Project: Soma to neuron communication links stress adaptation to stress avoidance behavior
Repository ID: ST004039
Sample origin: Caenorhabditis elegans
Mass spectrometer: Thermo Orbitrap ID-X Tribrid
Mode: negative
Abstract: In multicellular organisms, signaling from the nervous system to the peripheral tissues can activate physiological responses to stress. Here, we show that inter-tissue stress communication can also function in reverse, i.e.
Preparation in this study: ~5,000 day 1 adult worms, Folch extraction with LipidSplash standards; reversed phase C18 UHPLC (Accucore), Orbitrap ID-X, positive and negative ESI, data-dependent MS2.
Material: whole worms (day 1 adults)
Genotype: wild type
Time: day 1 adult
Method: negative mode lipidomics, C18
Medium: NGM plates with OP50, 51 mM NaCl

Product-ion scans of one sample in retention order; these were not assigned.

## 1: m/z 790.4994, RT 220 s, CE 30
269.2496 100
184.0219 60
124.9815 53

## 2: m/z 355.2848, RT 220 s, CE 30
337.2775 89
297.2458 100
276.9863 51
167.8738 50
96.1204 48
59.0137 60

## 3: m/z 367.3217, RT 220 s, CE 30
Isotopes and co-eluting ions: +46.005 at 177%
367.3242 100
323.2982 29
104.9579 18
51.9752 17

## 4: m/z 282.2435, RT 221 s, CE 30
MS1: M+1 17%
264.0598 96
211.8025 94
126.0041 100
83.0503 99

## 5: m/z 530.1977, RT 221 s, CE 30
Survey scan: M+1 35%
301.2173 100
61.9887 48
59.0138 68
58.8881 35

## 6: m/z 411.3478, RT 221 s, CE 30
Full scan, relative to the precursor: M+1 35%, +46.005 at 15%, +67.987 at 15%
411.3520 100
393.3384 9
348.1506 5
143.0715 5
59.0139 7
55.9417 4
51.0611 4

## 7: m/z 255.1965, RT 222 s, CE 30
255.2589 2
255.2327 100
255.1984 7
255.1627 1

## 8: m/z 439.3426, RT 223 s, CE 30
421.3652 43
395.2986 49
393.3751 38
381.3357 100
72.0425 37
59.0139 98

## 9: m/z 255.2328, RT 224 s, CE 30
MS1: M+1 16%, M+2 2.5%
255.2587 2
255.2328 100
255.1990 6
255.1626 1
255.1230 1

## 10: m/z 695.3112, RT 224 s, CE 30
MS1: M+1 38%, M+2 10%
695.3121 100
654.3124 1
653.3014 4
78.9590 1

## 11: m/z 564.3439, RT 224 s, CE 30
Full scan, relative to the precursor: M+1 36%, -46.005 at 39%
564.3414 100
476.1653 16
301.6831 16
286.0763 17
269.2512 24
149.1973 14
115.0400 62
112.0332 15
80.8737 16

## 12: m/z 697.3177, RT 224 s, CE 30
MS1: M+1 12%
597.2728 92
419.1130 96
416.1817 87
277.2190 89
224.0679 100

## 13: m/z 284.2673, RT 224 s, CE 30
284.2683 100
252.6421 8
136.7760 8
101.7945 8
71.2778 8
59.0140 10

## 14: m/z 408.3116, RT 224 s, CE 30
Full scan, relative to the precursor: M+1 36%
385.2431 9
98.4085 11
77.1638 9
73.3824 9
59.0139 100
57.5066 10
53.5099 9
51.2240 9

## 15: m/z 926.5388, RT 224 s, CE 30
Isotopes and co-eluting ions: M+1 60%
725.3785 21
614.2931 21
303.2365 25
281.2498 30
279.2332 100
277.2184 24
248.1758 18
152.9967 22

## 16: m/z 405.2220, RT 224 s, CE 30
405.2223 100
395.7261 4
390.2028 6
239.8184 4
59.0138 22
53.0827 5

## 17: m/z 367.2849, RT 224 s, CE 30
367.2816 100
240.7603 29
86.0014 24
82.0155 30

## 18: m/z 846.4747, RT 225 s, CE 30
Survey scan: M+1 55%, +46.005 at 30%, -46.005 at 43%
466.2983 16
269.2487 100
140.0123 32
115.0400 33

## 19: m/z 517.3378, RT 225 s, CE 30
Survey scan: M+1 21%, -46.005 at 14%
277.2185 14
253.8026 11
99.0456 10
59.0137 100

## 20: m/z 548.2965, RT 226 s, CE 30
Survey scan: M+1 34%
466.2939 59
363.4645 15
283.2640 100
269.2491 93
260.4728 17
115.4551 13
93.7054 16
89.6985 14
65.8333 15

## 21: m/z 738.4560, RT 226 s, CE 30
664.4152 26
390.9981 19
362.2504 19
336.0464 16
286.9934 40
281.2507 43
266.9873 48
260.0931 16
115.0399 100

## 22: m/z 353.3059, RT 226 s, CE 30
353.3102 100
259.5441 8
163.2988 7
115.5442 8
78.5216 7
75.0086 8
59.0138 13

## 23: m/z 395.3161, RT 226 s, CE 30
351.3305 100
167.9918 66

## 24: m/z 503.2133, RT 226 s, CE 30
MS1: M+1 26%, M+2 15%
503.2143 100
452.2415 3
181.8784 3
165.8074 2
59.9970 2
59.0138 7
55.9130 5

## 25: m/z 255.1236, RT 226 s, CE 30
255.2328 100
255.1991 5
255.1613 1
255.1235 1

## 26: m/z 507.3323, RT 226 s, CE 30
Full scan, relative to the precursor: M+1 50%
474.3265 11
284.9755 21
243.8254 12
139.9182 11
137.1673 14
66.0195 11
61.9887 17
59.0138 100

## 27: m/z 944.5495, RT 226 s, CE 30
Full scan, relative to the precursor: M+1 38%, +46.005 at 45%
800.3957 21
281.2489 100
274.3698 26
113.0593 20

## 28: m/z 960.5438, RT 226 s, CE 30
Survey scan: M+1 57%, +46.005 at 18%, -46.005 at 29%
597.8648 13
281.2483 100
213.8560 13
162.9641 12
152.9959 21

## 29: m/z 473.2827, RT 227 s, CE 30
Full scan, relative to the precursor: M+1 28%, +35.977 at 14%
473.2830 100
329.3253 3
159.9856 2
97.0667 3
59.0138 12

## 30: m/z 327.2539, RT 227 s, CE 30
327.2511 100
309.2437 26
286.7217 9
113.0614 11
59.0139 41
